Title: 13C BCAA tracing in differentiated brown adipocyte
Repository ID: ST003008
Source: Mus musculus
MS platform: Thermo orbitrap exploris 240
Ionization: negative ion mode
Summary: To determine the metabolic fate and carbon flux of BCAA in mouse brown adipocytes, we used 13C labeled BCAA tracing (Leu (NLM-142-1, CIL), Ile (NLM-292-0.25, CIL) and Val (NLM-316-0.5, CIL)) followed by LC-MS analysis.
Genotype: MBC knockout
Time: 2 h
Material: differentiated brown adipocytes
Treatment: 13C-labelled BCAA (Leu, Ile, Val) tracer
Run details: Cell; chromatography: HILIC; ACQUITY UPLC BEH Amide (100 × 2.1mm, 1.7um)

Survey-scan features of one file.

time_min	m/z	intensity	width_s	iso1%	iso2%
7.82	294.9350	1.9e5	7	-	-
7.82	319.0437	1.8e5	4	20	-
7.82	621.0854	1.5e5	4	24	-
7.82	301.0332	1.2e5	4	-	-
7.82	312.9456	8.6e4	11	-	-
7.82	311.8563	6.4e4	6	-	-
7.82	590.0068	6.2e4	4	-	-
7.84	443.0461	6.3e5	4	11	-
7.84	566.1234	5.8e5	6	23	-
7.84	192.0180	5.7e5	3	-	-
7.84	96.9601	4.8e5	5	-	-
7.84	654.0825	4.0e5	2	-	-
7.84	121.0885	2.6e5	33	-	-
7.84	288.0060	2.6e5	4	-	-
7.84	603.0749	1.7e5	3	-	-
7.84	465.0282	1.7e5	4	-	-
7.84	174.9374	1.5e5	4	-	-
7.84	452.0362	1.5e5	3	-	-
7.84	676.0643	1.3e5	2	-	-
7.84	307.9965	1.2e5	4	-	-
7.84	315.0124	9.1e4	3	-	-
7.84	238.9055	9.1e4	5	-	-
7.84	282.5581	8.8e4	2	-	-
7.84	247.9844	8.5e4	4	-	-
7.84	120.9808	8.0e4	4	-	-
7.84	777.1593	7.5e4	2	-	-
7.84	202.0739	7.3e4	5	-	-
7.84	350.0156	7.1e4	4	-	-
7.84	278.9678	6.7e4	4	-	-
7.84	487.0102	6.5e4	4	-	-
7.85	88.9880	9.0e5	8	-	-
7.85	118.9986	5.5e5	3	-	-
7.85	154.9751	4.4e5	6	-	-
7.85	776.0838	2.6e5	3	-	-
7.85	378.9945	2.4e5	3	-	-
7.85	798.0660	2.2e5	3	23	-
7.85	415.9899	1.0e5	3	-	-
7.85	399.0095	9.9e4	3	-	-
7.85	291.0835	9.6e4	4	-	-
7.85	820.0480	8.4e4	4	-	-
7.85	394.9782	8.3e4	3	-	-
7.85	470.0469	8.1e4	4	-	-
7.85	270.9254	8.1e4	4	-	-
7.85	351.9688	7.4e4	4	-	-
7.86	191.0197	4.9e5	7	10	10
7.86	314.9655	3.0e5	7	-	-
7.86	314.0137	2.8e5	7	-	-
7.86	232.9524	2.7e5	6	-	-
7.86	288.9497	2.4e5	15	-	-
7.86	303.0835	2.0e5	3	-	-
7.86	455.0472	1.6e5	4	-	-
7.86	310.9299	1.6e5	6	-	-
7.86	312.8557	1.2e5	7	-	-
7.86	309.8561	8.9e4	7	-	-
7.86	310.8550	8.6e4	7	-	-
7.86	306.8571	7.7e4	7	-	-
7.86	313.9691	7.0e4	7	-	-
7.86	210.9919	6.9e4	3	-	-
7.86	300.0491	6.3e4	7	-	-
7.88	347.0393	1.3e5	5	-	-
7.88	189.0405	1.3e5	4	-	-
7.88	588.1056	7.9e4	4	-	-
7.88	262.9531	7.4e4	5	-	-
7.88	181.9860	6.9e4	6	-	-
7.89	236.0235	4.9e5	3	9	-
7.89	587.0300	4.4e5	6	16	-
7.89	297.0036	2.2e5	4	-	-
7.89	467.0350	1.9e5	3	-	-
7.89	129.0194	1.1e5	4	-	-
7.91	271.0573	2.5e5	3	-	-
7.91	260.0412	1.8e5	3	-	-
7.91	273.0382	7.1e4	4	-	-
7.92	175.0248	4.4e5	3	-	-
7.92	240.8708	1.1e5	21	-	-
7.93	359.0638	5.2e5	3	11	-
7.93	441.0672	1.5e5	4	-	-
7.95	168.9909	7.6e4	5	-	-
7.96	561.1082	1.1e5	3	-	-
7.98	247.9900	6.8e4	23	-	-
7.99	354.0608	9.2e5	3	12	-
7.99	376.0428	2.1e5	3	-	-
7.99	398.0248	9.5e4	3	-	-
7.99	237.9501	9.2e4	14	-	-
7.99	305.0233	8.7e4	27	-	-
7.99	181.0094	7.7e4	19	-	-
7.99	143.9914	6.2e4	17	-	-
8.00	278.0006	3.2e5	12	-	-
8.00	588.0753	1.6e5	3	-	-
8.00	174.9548	8.4e4	22	-	-
8.00	350.9996	6.6e4	3	-	-
8.02	313.9311	5.1e5	11	-	-
8.02	208.9346	2.4e5	22	-	-
8.02	232.9791	2.1e5	26	-	-
8.02	154.9474	1.8e5	22	-	-
8.02	232.9247	1.4e5	11	-	-
8.02	196.9943	1.4e5	27	-	-
8.02	173.9574	1.3e5	26	-	-
8.02	146.9660	1.0e5	12	-	-
8.02	399.9238	7.5e4	6	-	-
8.03	246.9812	1.1e5	22	-	-
8.03	210.9316	1.0e5	16	-	-
8.03	580.0590	1.0e5	4	-	-
8.05	259.0225	1.7e5	5	-	-
8.05	204.0149	1.0e5	2	-	-
8.05	263.0126	7.1e4	22	-	-
8.05	381.0090	6.4e4	26	-	-
8.06	426.0219	5.3e5	8	8	-
8.06	161.0091	2.5e5	5	9	12
8.06	677.1129	1.4e5	3	-	-
8.06	448.0039	1.1e5	8	-	-
8.06	438.0207	8.6e4	4	-	-
8.07	117.0194	5.2e5	5	9	11
8.07	166.9750	2.7e5	4	-	-
8.07	322.0448	7.6e4	5	-	-
8.07	196.0129	6.3e4	5	-	-
8.09	244.9525	9.4e4	5	-	-
8.10	310.9299	6.8e5	7	-	-
8.10	78.9590	5.1e5	9	-	-
8.10	310.9576	2.7e5	4	-	-
8.10	261.0729	2.0e5	3	-	-
8.10	214.9419	1.8e5	9	-	-
8.10	254.9004	1.8e5	4	-	-
8.10	176.9570	1.5e5	7	-	-
8.10	258.9601	1.3e5	6	-	-
8.10	288.0839	1.1e5	5	-	-
8.10	274.9341	7.2e4	6	-	-
8.10	233.9521	7.1e4	5	-	-
8.11	338.0666	2.7e5	4	-	-
8.11	194.0297	1.1e5	3	-	-
8.11	362.0502	8.9e4	4	-	-
8.11	328.9405	7.6e4	7	-	-
8.13	196.9761	5.1e5	4	-	-
8.13	247.0572	1.9e5	4	-	-
8.14	111.0088	2.6e5	3	-	-
8.14	505.9787	6.3e4	3	-	-
8.16	577.0117	1.3e5	3	-	-
8.16	158.9934	8.6e4	3	-	-
8.16	282.9578	8.4e4	16	-	-
8.17	207.0421	2.2e5	14	-	-
8.17	412.0682	1.3e5	2	-	-
8.17	173.0091	1.3e5	31	15	17
8.18	178.9727	2.5e5	21	-	-
8.18	140.0117	1.3e5	4	-	-
8.18	189.0042	1.1e5	6	-	-
8.20	402.9945	2.0e5	4	-	-
8.20	87.0087	1.9e5	3	-	-
8.20	260.9758	1.2e5	21	15	-
8.20	184.0016	1.1e5	5	-	-
8.20	441.0328	1.1e5	6	-	-
8.20	195.0332	7.9e4	25	-	-
8.20	218.9466	7.1e4	7	-	-
8.20	289.1155	6.8e4	3	-	-
8.20	292.9947	6.7e4	7	-	-
8.21	96.9696	6.5e5	15	-	-
8.22	140.0118	3.5e5	7	-	-
8.22	161.0455	2.6e5	24	9	-
8.22	610.1133	1.1e5	5	36	-
8.22	237.9886	7.9e4	7	-	-
8.24	222.0149	2.0e5	8	-	-
8.24	304.0181	8.1e4	8	-	-
8.24	259.9707	6.4e4	8	-	-
8.27	259.0225	2.0e5	5	-	-
8.27	469.0268	7.8e4	4	-	-
8.28	601.0094	3.9e5	3	-	-
8.28	184.9857	1.9e5	3	-	-
8.28	622.9913	1.5e5	3	-	-
8.28	425.0804	1.3e5	7	-	-
8.28	376.0296	9.2e4	3	-	-
8.28	495.9565	7.6e4	6	-	-
8.29	101.0244	4.0e5	7	-	-
8.31	116.9286	3.7e5	29	-	-
8.31	353.0032	6.5e4	7	-	-
8.32	582.1186	1.1e5	3	-	-
8.33	527.9708	6.6e5	4	11	-
8.33	587.9793	3.8e5	4	24	9
8.33	549.9527	2.2e5	4	-	-
8.33	609.9610	1.5e5	3	-	-
8.33	293.4861	1.3e5	3	-	-
8.33	263.4754	1.3e5	3	-	-
8.33	254.9004	1.0e5	5	-	-
8.33	603.9557	8.9e4	3	-	-
8.33	625.9479	7.3e4	3	-	-
8.33	516.9732	7.0e4	3	-	-
8.33	305.0451	6.7e4	32	-	-
8.33	583.9660	6.6e4	3	-	-
8.35	312.9190	3.6e5	4	-	-
8.35	294.9935	3.2e5	26	13	-
8.35	121.0885	2.3e5	30	-	-
8.35	408.9576	2.3e5	3	-	-
8.35	422.0873	1.6e5	2	-	-
8.35	576.0277	9.5e4	2	-	-
8.35	293.9973	9.0e4	16	-	-
8.35	235.9916	7.5e4	21	-	-
8.35	202.0727	7.3e4	11	-	-
8.36	112.9856	8.0e5	11	-	-
8.36	136.9645	7.0e5	13	-	-
8.36	88.9880	4.2e5	10	-	-
8.36	256.9235	8.1e4	2	-	-
8.37	400.9555	1.0e5	3	-	-
8.37	262.9532	7.7e4	31	-	-
